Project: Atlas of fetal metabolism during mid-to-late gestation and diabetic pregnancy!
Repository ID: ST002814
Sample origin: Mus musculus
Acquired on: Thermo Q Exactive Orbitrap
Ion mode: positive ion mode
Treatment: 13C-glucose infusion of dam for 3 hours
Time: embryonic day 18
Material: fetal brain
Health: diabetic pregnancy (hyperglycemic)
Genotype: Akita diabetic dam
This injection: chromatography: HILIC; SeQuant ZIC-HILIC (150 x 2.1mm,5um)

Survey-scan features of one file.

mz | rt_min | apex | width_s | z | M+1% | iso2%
127.0390 | 6.63 | 1.7e4 | 12 | - | - | -
274.1754 | 6.63 | 1.6e4 | 22 | - | - | -
231.1231 | 6.63 | 1.5e4 | 22 | - | - | -
322.1060 | 6.68 | 1.4e5 | 22 | - | - | -
225.0713 | 6.68 | 1.3e5 | 38 | - | - | -
210.0607 | 6.68 | 7.1e4 | 34 | - | - | -
248.1124 | 6.68 | 5.6e4 | 28 | - | - | -
286.1488 | 6.68 | 4.9e4 | 13 | - | - | -
183.0433 | 6.68 | 4.9e4 | 28 | - | - | -
208.0450 | 6.68 | 3.9e4 | 44 | - | - | -
117.0661 | 6.68 | 3.8e4 | 31 | - | - | -
351.1576 | 6.68 | 3.8e4 | 19 | - | - | -
212.0511 | 6.68 | 3.5e4 | 31 | - | - | -
186.0964 | 6.68 | 3.0e4 | 16 | - | - | -
272.1334 | 6.68 | 2.5e4 | 16 | - | - | -
179.0635 | 6.68 | 2.3e4 | 31 | - | - | -
130.0497 | 6.68 | 2.0e4 | 38 | - | - | -
401.2465 | 6.68 | 1.8e4 | 25 | - | - | -
241.1290 | 6.74 | 1.5e5 | 25 | - | - | -
189.1063 | 6.74 | 1.5e5 | 19 | - | - | -
176.1279 | 6.74 | 1.2e5 | 22 | - | - | -
208.0781 | 6.74 | 8.5e4 | 19 | - | - | -
228.1074 | 6.74 | 7.4e4 | 44 | - | - | -
384.1489 | 6.74 | 6.9e4 | 28 | - | - | -
440.2048 | 6.74 | 6.2e4 | 63 | - | - | -
192.0654 | 6.74 | 6.0e4 | 19 | - | - | -
416.1554 | 6.74 | 5.2e4 | 19 | - | - | -
165.0756 | 6.74 | 5.2e4 | 19 | - | - | -
309.0413 | 6.74 | 4.3e4 | 19 | - | - | -
210.0969 | 6.74 | 4.3e4 | 25 | - | - | -
304.0862 | 6.74 | 4.1e4 | 16 | - | - | -
206.1330 | 6.74 | 4.0e4 | 19 | - | - | -
210.0849 | 6.74 | 3.7e4 | 22 | - | - | -
332.0741 | 6.74 | 3.6e4 | 25 | - | - | -
230.1140 | 6.74 | 3.5e4 | 34 | - | - | -
226.1083 | 6.74 | 3.4e4 | 19 | - | - | -
209.0768 | 6.74 | 3.4e4 | 37 | - | - | -
422.1049 | 6.74 | 2.9e4 | 19 | - | - | -
147.0650 | 6.74 | 2.8e4 | 13 | - | - | -
264.1074 | 6.74 | 2.7e4 | 25 | - | - | -
209.0815 | 6.74 | 2.4e4 | 16 | - | - | -
382.1995 | 6.74 | 2.2e4 | 40 | - | - | -
329.1001 | 6.74 | 2.2e4 | 22 | - | - | -
401.1757 | 6.74 | 1.9e4 | 19 | - | - | -
231.1167 | 6.74 | 1.8e4 | 22 | - | - | -
280.1093 | 6.79 | 1.8e5 | 19 | - | - | -
406.1310 | 6.79 | 1.6e5 | 25 | 1 | 16 | -
212.0154 | 6.79 | 1.5e5 | 28 | - | - | -
221.0419 | 6.79 | 9.5e4 | 22 | - | - | -
301.1421 | 6.79 | 9.4e4 | 19 | - | - | -
285.1278 | 6.79 | 9.2e4 | 19 | 1 | 21 | -
190.0819 | 6.79 | 4.8e4 | 25 | - | - | -
287.1346 | 6.79 | 4.6e4 | 19 | - | - | -
212.1369 | 6.79 | 4.4e4 | 40 | - | - | -
441.1543 | 6.79 | 3.7e4 | 19 | - | - | -
515.1869 | 6.79 | 3.2e4 | 13 | - | - | -
574.0928 | 6.79 | 2.7e4 | 16 | - | - | -
463.1940 | 6.79 | 2.3e4 | 16 | - | - | -
135.0666 | 6.79 | 1.8e4 | 31 | - | - | -
188.0916 | 6.79 | 1.5e4 | 19 | - | - | -
205.1181 | 6.84 | 1.7e5 | 22 | - | - | -
212.0640 | 6.84 | 1.5e5 | 25 | - | - | -
212.0865 | 6.84 | 1.5e5 | 25 | - | - | -
310.1199 | 6.84 | 1.4e5 | 19 | - | - | -
302.1438 | 6.84 | 1.4e5 | 19 | 1 | 17 | -
120.0840 | 6.84 | 1.2e5 | 15 | - | - | -
277.0993 | 6.84 | 1.2e5 | 19 | - | - | -
213.0939 | 6.84 | 1.0e5 | 60 | - | - | -
320.0734 | 6.84 | 8.0e4 | 19 | - | - | -
164.0292 | 6.84 | 7.6e4 | 19 | - | - | -
261.1375 | 6.84 | 6.7e4 | 22 | - | - | -
234.0967 | 6.84 | 6.4e4 | 22 | - | - | -
236.0728 | 6.84 | 6.1e4 | 28 | - | - | -
200.1032 | 6.84 | 5.1e4 | 37 | - | - | -
290.0633 | 6.84 | 4.9e4 | 16 | - | - | -
411.1601 | 6.84 | 4.1e4 | 15 | - | - | -
387.0181 | 6.84 | 3.8e4 | 16 | - | - | -
308.1636 | 6.84 | 3.0e4 | 13 | - | - | -
402.1894 | 6.84 | 2.7e4 | 15 | - | - | -
186.1235 | 6.84 | 2.0e4 | 28 | - | - | -
372.0826 | 6.84 | 1.9e4 | 19 | - | - | -
120.0714 | 6.89 | 2.0e5 | 15 | - | - | -
358.1964 | 6.89 | 1.6e5 | 18 | - | - | -
120.0571 | 6.89 | 1.2e5 | 15 | - | - | -
120.0480 | 6.89 | 1.2e5 | 18 | - | - | -
120.0749 | 6.89 | 1.2e5 | 15 | - | - | -
120.0590 | 6.89 | 1.0e5 | 12 | - | - | -
181.0330 | 6.89 | 1.0e5 | 18 | - | - | -
314.0838 | 6.89 | 9.9e4 | 15 | - | - | -
174.0760 | 6.89 | 9.8e4 | 18 | - | - | -
292.1022 | 6.89 | 9.8e4 | 18 | - | - | -
198.0427 | 6.89 | 9.8e4 | 18 | - | - | -
300.1283 | 6.89 | 9.4e4 | 18 | - | - | -
239.1233 | 6.89 | 8.6e4 | 12 | - | - | -
162.0759 | 6.89 | 8.2e4 | 37 | - | - | -
401.2135 | 6.89 | 7.0e4 | 18 | - | - | -
213.0846 | 6.89 | 6.6e4 | 18 | - | - | -
503.2072 | 6.89 | 5.3e4 | 15 | - | - | -
260.1713 | 6.89 | 5.2e4 | 22 | - | - | -
235.0695 | 6.89 | 5.1e4 | 19 | - | - | -
346.1235 | 6.89 | 4.5e4 | 15 | - | - | -
102.1281 | 6.89 | 4.1e4 | 25 | - | - | -
392.1201 | 6.89 | 4.0e4 | 15 | - | - | -
89.1078 | 6.89 | 3.4e4 | 63 | - | - | -
307.1094 | 6.89 | 3.2e4 | 13 | - | - | -
237.0762 | 6.89 | 3.2e4 | 16 | - | - | -
230.0268 | 6.89 | 3.0e4 | 34 | - | - | -
432.2358 | 6.89 | 2.8e4 | 28 | - | - | -
168.0686 | 6.89 | 2.8e4 | 37 | - | - | -
326.0938 | 6.89 | 2.5e4 | 13 | - | - | -
279.0470 | 6.94 | 1.9e5 | 15 | - | - | -
212.1054 | 6.94 | 1.4e5 | 47 | - | - | -
188.1028 | 6.94 | 1.3e5 | 22 | - | - | -
230.1213 | 6.94 | 1.3e5 | 53 | - | - | -
202.0680 | 6.94 | 1.3e5 | 22 | - | - | -
186.1065 | 6.94 | 1.2e5 | 43 | - | - | -
380.1505 | 6.94 | 1.1e5 | 15 | - | - | -
219.0472 | 6.94 | 1.1e5 | 12 | - | - | -
294.1173 | 6.94 | 1.0e5 | 12 | - | - | -
219.0263 | 6.94 | 9.9e4 | 18 | - | - | -
189.0867 | 6.94 | 9.8e4 | 15 | - | - | -
146.1650 | 6.94 | 9.2e4 | 43 | - | - | -
84.0449 | 6.94 | 7.5e4 | 15 | - | - | -
396.1280 | 6.94 | 7.1e4 | 15 | - | - | -
234.0662 | 6.94 | 7.1e4 | 19 | - | - | -
232.0425 | 6.94 | 6.2e4 | 37 | - | - | -
187.1075 | 6.94 | 4.6e4 | 19 | - | - | -
219.0972 | 6.94 | 4.6e4 | 22 | - | - | -
311.1075 | 6.94 | 4.5e4 | 19 | - | - | -
327.1027 | 6.94 | 4.4e4 | 12 | - | - | -
212.1114 | 6.94 | 4.4e4 | 44 | - | - | -
308.0903 | 6.94 | 4.0e4 | 31 | - | - | -
308.1137 | 6.94 | 3.9e4 | 12 | - | - | -
252.1438 | 6.94 | 3.4e4 | 57 | - | - | -
543.1813 | 6.94 | 3.1e4 | 12 | - | - | -
208.0886 | 6.94 | 3.0e4 | 25 | - | - | -
230.0784 | 6.94 | 2.9e4 | 12 | - | - | -
223.0809 | 6.99 | 1.5e5 | 18 | - | - | -
271.1398 | 6.99 | 1.5e5 | 12 | - | - | -
385.1533 | 6.99 | 1.5e5 | 15 | - | - | -
270.1359 | 6.99 | 1.4e5 | 12 | - | - | -
302.1340 | 6.99 | 1.1e5 | 21 | - | - | -
209.0725 | 6.99 | 1.1e5 | 15 | - | - | -
474.1603 | 6.99 | 9.5e4 | 15 | - | - | -
148.0602 | 6.99 | 5.5e4 | 12 | - | - | -
250.1498 | 6.99 | 4.9e4 | 12 | - | - | -
245.1129 | 6.99 | 4.7e4 | 15 | - | - | -
212.1163 | 6.99 | 4.5e4 | 28 | - | - | -
469.1970 | 7.04 | 2.0e5 | 12 | - | - | -
258.1378 | 7.04 | 1.9e5 | 21 | - | - | -
104.1075 | 7.04 | 1.7e5 | 12 | - | - | -
269.0940 | 7.04 | 1.0e5 | 9 | - | - | -
98.9831 | 7.04 | 9.0e4 | 12 | - | - | -
361.0867 | 7.09 | 2.0e5 | 15 | - | - | -
184.0731 | 7.09 | 1.9e5 | 18 | - | - | -
486.2203 | 7.09 | 1.5e5 | 9 | - | - | -
283.1094 | 7.09 | 1.5e5 | 18 | - | - | -
284.0793 | 7.09 | 1.1e5 | 12 | - | - | -
86.0961 | 7.09 | 1.1e5 | 15 | - | - | -
452.1780 | 7.09 | 1.0e5 | 18 | - | - | -
86.0605 | 7.09 | 8.9e4 | 53 | - | - | -
71.0729 | 7.09 | 7.9e4 | 15 | - | - | -
495.1080 | 7.15 | 1.4e5 | 15 | - | - | -
310.1316 | 7.15 | 1.3e5 | 42 | - | - | -
633.1525 | 7.20 | 1.4e5 | 12 | - | - | -
90.0782 | 7.25 | 1.4e5 | 30 | - | - | -
91.2861 | 7.30 | 1.4e5 | 33 | - | - | -
249.1553 | 7.30 | 1.2e5 | 27 | - | - | -
257.0909 | 7.35 | 1.9e5 | 18 | - | - | -
628.0756 | 7.35 | 1.5e5 | 18 | - | - | -
520.0855 | 7.40 | 1.6e5 | 12 | - | - | -
126.0416 | 7.45 | 1.8e5 | 24 | - | - | -
315.1487 | 7.45 | 1.6e5 | 40 | - | - | -
344.1671 | 7.45 | 1.2e5 | 30 | - | - | -
127.0196 | 7.50 | 1.8e5 | 30 | - | - | -
598.0977 | 7.50 | 1.0e5 | 15 | - | - | -
147.0509 | 7.55 | 1.9e5 | 15 | - | - | -
258.0751 | 7.55 | 1.7e5 | 18 | - | - | -
73.7900 | 7.55 | 8.5e4 | 18 | - | - | -
123.0555 | 7.60 | 2.0e5 | 19 | - | - | -
789.1286 | 7.60 | 1.8e5 | 21 | - | - | -
647.1338 | 7.60 | 1.5e5 | 21 | - | - | -
192.0499 | 7.60 | 1.4e5 | 19 | - | - | -
768.1198 | 7.60 | 7.1e4 | 15 | - | - | -
177.0390 | 7.65 | 1.7e5 | 15 | - | - | -
171.0763 | 7.65 | 1.4e5 | 9 | - | - | -
130.0660 | 7.65 | 1.2e5 | 9 | - | - | -
189.1230 | 7.65 | 1.2e5 | 18 | - | - | -
349.1168 | 7.65 | 7.9e4 | 43 | - | - | -
86.0516 | 7.65 | 4.2e4 | 30 | - | - | -
170.0921 | 7.70 | 1.5e5 | 42 | - | - | -
413.0885 | 7.70 | 1.2e5 | 15 | - | - | -
212.1750 | 7.70 | 6.7e4 | 12 | - | - | -
320.2172 | 7.70 | 6.6e4 | 15 | - | - | -
135.0671 | 7.70 | 6.0e4 | 12 | - | - | -
295.1131 | 7.70 | 4.3e4 | 15 | - | - | -
433.1049 | 7.75 | 1.6e5 | 18 | - | - | -
250.1394 | 7.75 | 1.3e5 | 15 | - | - | -
229.0848 | 7.75 | 1.1e5 | 18 | - | - | -
108.0834 | 7.75 | 1.0e5 | 9 | - | - | -
124.0870 | 7.75 | 8.0e4 | 199 | - | - | -
434.1427 | 7.75 | 6.2e4 | 15 | - | - | -
161.1281 | 7.75 | 5.8e4 | 12 | - | - | -
231.0641 | 7.75 | 4.7e4 | 12 | - | - | -
270.0637 | 7.81 | 1.4e5 | 21 | - | - | -
105.0624 | 7.81 | 1.0e5 | 24 | - | - | -
179.0482 | 7.81 | 5.7e4 | 12 | - | - | -
307.9467 | 7.81 | 5.6e4 | 15 | - | - | -
310.0556 | 7.81 | 3.2e4 | 12 | - | - | -
104.0757 | 7.86 | 1.8e5 | 15 | - | - | -
595.1572 | 7.86 | 1.4e5 | 12 | - | - | -
330.0721 | 7.86 | 1.3e5 | 15 | - | - | -
342.2014 | 7.86 | 9.7e4 | 15 | - | - | -
397.1568 | 7.86 | 9.5e4 | 12 | - | - | -
293.1338 | 7.86 | 9.4e4 | 15 | - | - | -
305.1006 | 7.86 | 9.0e4 | 30 | - | - | -
227.1134 | 7.86 | 7.1e4 | 15 | - | - | -
523.1455 | 7.86 | 6.6e4 | 15 | - | - | -
119.0897 | 7.86 | 6.4e4 | 619 | - | - | -
128.0705 | 7.86 | 5.9e4 | 33 | - | - | -
276.0837 | 7.86 | 5.3e4 | 12 | - | - | -
291.0842 | 7.91 | 1.9e5 | 27 | - | - | -
293.0910 | 7.91 | 1.2e5 | 30 | - | - | -
319.1255 | 7.91 | 9.5e4 | 15 | - | - | -
86.0693 | 7.91 | 4.8e4 | 12 | - | - | -
98.9836 | 7.96 | 1.8e5 | 12 | - | - | -
296.0898 | 7.96 | 6.6e4 | 18 | - | - | -
148.0350 | 7.96 | 4.1e4 | 21 | - | - | -
435.1265 | 8.00 | 1.8e5 | 21 | 1 | 45 | -
287.1360 | 8.00 | 1.8e5 | 18 | - | - | -
198.0524 | 8.00 | 1.7e5 | 18 | - | - | -
477.1601 | 8.00 | 1.6e5 | 18 | - | - | -
149.0573 | 8.00 | 1.2e5 | 21 | - | - | -
148.1066 | 8.00 | 1.2e5 | 27 | - | - | -
149.0155 | 8.00 | 9.0e4 | 21 | - | - | -
441.1473 | 8.00 | 7.9e4 | 18 | - | - | -
80.9731 | 8.00 | 6.9e4 | 15 | - | - | -
238.0445 | 8.00 | 6.6e4 | 30 | - | - | -
149.1107 | 8.00 | 6.6e4 | 18 | - | - | -
154.0440 | 8.00 | 4.7e4 | 55 | - | - | -
150.1149 | 8.00 | 4.3e4 | 30 | - | - | -
86.0587 | 8.00 | 3.7e4 | 27 | - | - | -
339.1071 | 8.05 | 1.8e5 | 15 | - | - | -
309.0872 | 8.05 | 1.5e5 | 12 | - | - | -
86.0962 | 8.05 | 1.2e5 | 18 | - | - | -
156.0417 | 8.05 | 1.1e5 | 21 | - | - | -
273.0745 | 8.05 | 8.8e4 | 21 | - | - | -
71.0729 | 8.05 | 6.9e4 | 21 | - | - | -
425.0432 | 8.05 | 6.4e4 | 24 | - | - | -
104.1064 | 8.05 | 5.6e4 | 12 | - | - | -
146.1651 | 8.05 | 5.6e4 | 40 | - | - | -
148.1091 | 8.10 | 1.9e5 | 24 | - | - | -
389.1202 | 8.10 | 1.2e5 | 15 | - | - | -
185.1054 | 8.10 | 1.1e5 | 21 | - | - | -
367.3292 | 8.10 | 9.3e4 | 15 | - | - | -
367.2205 | 8.10 | 9.1e4 | 12 | - | - | -
150.0471 | 8.10 | 8.8e4 | 18 | - | - | -
493.1217 | 8.10 | 7.3e4 | 27 | - | - | -
353.1077 | 8.10 | 7.2e4 | 18 | - | - | -
136.0501 | 8.10 | 6.8e4 | 15 | - | - | -
345.1051 | 8.10 | 6.2e4 | 18 | - | - | -
103.0586 | 8.10 | 5.2e4 | 27 | - | - | -
513.1379 | 8.10 | 5.2e4 | 18 | - | - | -
150.0751 | 8.10 | 5.0e4 | 30 | - | - | -
298.0959 | 8.10 | 4.0e4 | 46 | - | - | -
168.0438 | 8.15 | 1.9e5 | 18 | - | - | -
175.9927 | 8.15 | 1.5e5 | 25 | - | - | -
582.2098 | 8.15 | 1.5e5 | 15 | - | - | -
222.0288 | 8.15 | 1.3e5 | 24 | - | - | -
336.1395 | 8.15 | 1.3e5 | 15 | - | - | -
339.1419 | 8.15 | 1.2e5 | 27 | - | - | -
263.0540 | 8.15 | 1.0e5 | 46 | - | - | -
80.9733 | 8.15 | 6.9e4 | 15 | - | - | -
359.1204 | 8.21 | 1.5e5 | 16 | - | - | -
246.0790 | 8.21 | 1.2e5 | 33 | - | - | -
116.0344 | 8.21 | 1.2e5 | 19 | - | - | -
198.0844 | 8.21 | 1.1e5 | 12 | - | - | -
184.0009 | 8.21 | 9.5e4 | 27 | - | - | -
263.0493 | 8.21 | 8.6e4 | 37 | - | - | -
274.0681 | 8.21 | 8.3e4 | 16 | - | - | -
177.1000 | 8.21 | 8.0e4 | 15 | - | - | -
177.0521 | 8.21 | 7.9e4 | 16 | - | - | -
384.1139 | 8.21 | 6.3e4 | 19 | - | - | -
104.0414 | 8.21 | 6.0e4 | 27 | - | - | -
134.0861 | 8.21 | 5.3e4 | 15 | - | - | -
134.0278 | 8.21 | 4.5e4 | 19 | - | - | -
164.0915 | 8.21 | 4.1e4 | 52 | - | - | -
88.0398 | 8.26 | 1.7e5 | 24 | - | - | -
176.0819 | 8.26 | 1.6e5 | 12 | - | - | -
175.9945 | 8.26 | 1.5e5 | 9 | - | - | -
144.0653 | 8.26 | 1.0e5 | 28 | - | - | -
137.0546 | 8.26 | 9.7e4 | 15 | - | - | -
176.0490 | 8.26 | 9.5e4 | 15 | - | - | -
359.1472 | 8.26 | 6.9e4 | 31 | - | - | -
329.1482 | 8.26 | 5.9e4 | 12 | - | - | -
158.0809 | 8.26 | 5.1e4 | 179 | - | - | -
156.0976 | 8.26 | 3.5e4 | 40 | - | - | -
342.2016 | 8.26 | 3.1e4 | 37 | - | - | -
302.0629 | 8.31 | 1.9e5 | 19 | - | - | -
184.0937 | 8.31 | 1.7e5 | 9 | - | - | -
360.1494 | 8.31 | 1.1e5 | 40 | - | - | -
428.1779 | 8.31 | 9.6e4 | 12 | - | - | -
264.0471 | 8.31 | 8.8e4 | 46 | - | - | -
214.0106 | 8.31 | 5.6e4 | 15 | - | - | -
271.1033 | 8.31 | 5.4e4 | 12 | - | - | -
221.1127 | 8.31 | 5.1e4 | 19 | - | - | -
485.1286 | 8.31 | 5.1e4 | 15 | - | - | -
560.0777 | 8.31 | 4.1e4 | 15 | - | - | -
195.0028 | 8.36 | 1.9e5 | 15 | - | - | -
511.0955 | 8.36 | 1.8e5 | 19 | - | - | -
112.0508 | 8.36 | 1.6e5 | 22 | - | - | -
306.0577 | 8.36 | 1.1e5 | 15 | - | - | -
88.1125 | 8.36 | 1.1e5 | 19 | - | - | -
320.0731 | 8.36 | 7.9e4 | 15 | - | - | -
359.0961 | 8.36 | 6.3e4 | 18 | - | - | -
193.0577 | 8.36 | 5.9e4 | 15 | - | - | -
275.0520 | 8.36 | 5.3e4 | 19 | - | - | -
264.0390 | 8.36 | 5.1e4 | 15 | - | - | -
270.0999 | 8.36 | 4.7e4 | 18 | - | - | -
257.1491 | 8.36 | 4.2e4 | 62 | - | - | -
156.0553 | 8.36 | 3.6e4 | 28 | - | - | -
308.0647 | 8.36 | 3.5e4 | 12 | - | - | -
683.1082 | 8.36 | 3.4e4 | 12 | - | - | -
140.0106 | 8.36 | 3.1e4 | 15 | - | - | -
365.1047 | 8.36 | 3.0e4 | 22 | - | - | -
237.1957 | 8.36 | 2.9e4 | 319 | - | - | -
282.1178 | 8.41 | 1.5e5 | 18 | - | - | -
212.1301 | 8.41 | 1.3e5 | 58 | - | - | -
310.1124 | 8.41 | 1.2e5 | 22 | - | - | -
431.0717 | 8.41 | 8.6e4 | 15 | - | - | -
248.0525 | 8.41 | 4.4e4 | 19 | - | - | -
164.0552 | 8.41 | 3.2e4 | 22 | - | - | -
198.0127 | 8.41 | 3.2e4 | 15 | - | - | -
83.0609 | 8.41 | 1.5e4 | 41 | - | - | -
470.1429 | 8.46 | 1.0e5 | 22 | - | - | -
172.0717 | 8.46 | 6.5e4 | 22 | - | - | -
230.1397 | 8.46 | 5.3e4 | 214 | - | - | -
561.1961 | 8.46 | 5.2e4 | 25 | 1 | 28 | -
476.1625 | 8.46 | 4.4e4 | 19 | - | - | -
212.1359 | 8.46 | 3.7e4 | 128 | - | - | -
360.0598 | 8.46 | 3.5e4 | 18 | - | - | -
916.1418 | 8.46 | 3.3e4 | 12 | - | - | -
276.0836 | 8.46 | 3.2e4 | 12 | - | - | -
508.1082 | 8.46 | 2.6e4 | 13 | - | - | -
292.1019 | 8.46 | 2.2e4 | 16 | - | - | -
227.2226 | 8.46 | 2.2e4 | 34 | - | - | -
277.1987 | 8.46 | 2.1e4 | 159 | - | - | -
308.0306 | 8.46 | 2.0e4 | 16 | - | - | -
190.1072 | 8.52 | 1.8e5 | 341 | 1 | 11 | 12
276.1183 | 8.52 | 1.8e5 | 19 | 1 | 22 | -
212.0611 | 8.52 | 1.6e5 | 25 | - | - | -
611.0992 | 8.52 | 9.2e4 | 19 | 1 | 32 | 21
152.0471 | 8.52 | 9.1e4 | 895 | - | - | -
342.0689 | 8.52 | 8.6e4 | 16 | - | - | -
144.9820 | 8.52 | 8.0e4 | 348 | - | - | -
395.1083 | 8.52 | 7.5e4 | 16 | - | - | -
600.0494 | 8.52 | 5.7e4 | 13 | - | - | -
340.0269 | 8.52 | 5.2e4 | 31 | - | - | -
234.0245 | 8.52 | 5.1e4 | 16 | - | - | -
318.1290 | 8.52 | 4.6e4 | 59 | - | - | -
384.0559 | 8.52 | 4.5e4 | 13 | - | - | -
322.0367 | 8.52 | 2.5e4 | 13 | - | - | -
780.0973 | 8.52 | 2.1e4 | 16 | - | - | -
347.0244 | 8.52 | 1.6e4 | 13 | - | - | -
450.0178 | 8.57 | 1.5e5 | 19 | - | - | -
615.1532 | 8.57 | 1.4e5 | 19 | 1 | 23 | -
491.0316 | 8.57 | 1.2e5 | 22 | 1 | 26 | 17
855.0646 | 8.57 | 1.1e5 | 13 | - | - | -
639.0713 | 8.57 | 1.1e5 | 13 | - | - | -
423.1299 | 8.57 | 9.2e4 | 13 | - | - | -
205.0816 | 8.57 | 9.2e4 | 22 | - | - | -
180.0865 | 8.57 | 9.1e4 | 25 | - | - | -
630.0703 | 8.57 | 8.2e4 | 19 | 1 | 26 | -
639.1231 | 8.57 | 6.5e4 | 19 | - | - | -
175.0824 | 8.57 | 6.1e4 | 19 | - | - | -
519.1778 | 8.57 | 5.9e4 | 50 | - | - | -
260.0526 | 8.57 | 5.0e4 | 16 | - | - | -
138.0548 | 8.57 | 3.7e4 | 16 | - | - | -
422.0350 | 8.57 | 3.4e4 | 19 | - | - | -
506.0134 | 8.57 | 3.2e4 | 19 | - | - | -
442.1843 | 8.57 | 3.2e4 | 16 | - | - | -
279.6855 | 8.57 | 3.1e4 | 22 | - | - | -
428.2740 | 8.57 | 2.8e4 | 13 | - | - | -
614.1077 | 8.57 | 2.5e4 | 13 | - | - | -
288.1183 | 8.57 | 2.4e4 | 19 | - | - | -
213.0399 | 8.57 | 2.3e4 | 13 | - | - | -
332.1557 | 8.57 | 2.1e4 | 16 | - | - | -
319.1242 | 8.57 | 2.1e4 | 13 | - | - | -
210.0606 | 8.57 | 2.0e4 | 16 | - | - | -
308.2357 | 8.57 | 1.9e4 | 13 | - | - | -
168.0654 | 8.57 | 1.8e4 | 25 | - | - | -
143.0394 | 8.57 | 1.7e4 | 25 | - | - | -
146.0268 | 8.62 | 1.7e5 | 22 | 1 | 13 | 22
255.0640 | 8.62 | 6.5e4 | 19 | - | - | -
171.0050 | 8.62 | 3.5e4 | 13 | - | - | -
257.0413 | 8.62 | 2.8e4 | 16 | - | - | -
204.1228 | 8.62 | 2.2e4 | 22 | - | - | -
188.0317 | 8.62 | 2.2e4 | 13 | - | - | -
136.0967 | 8.62 | 2.1e4 | 22 | - | - | -
311.0897 | 8.62 | 1.8e4 | 13 | - | - | -
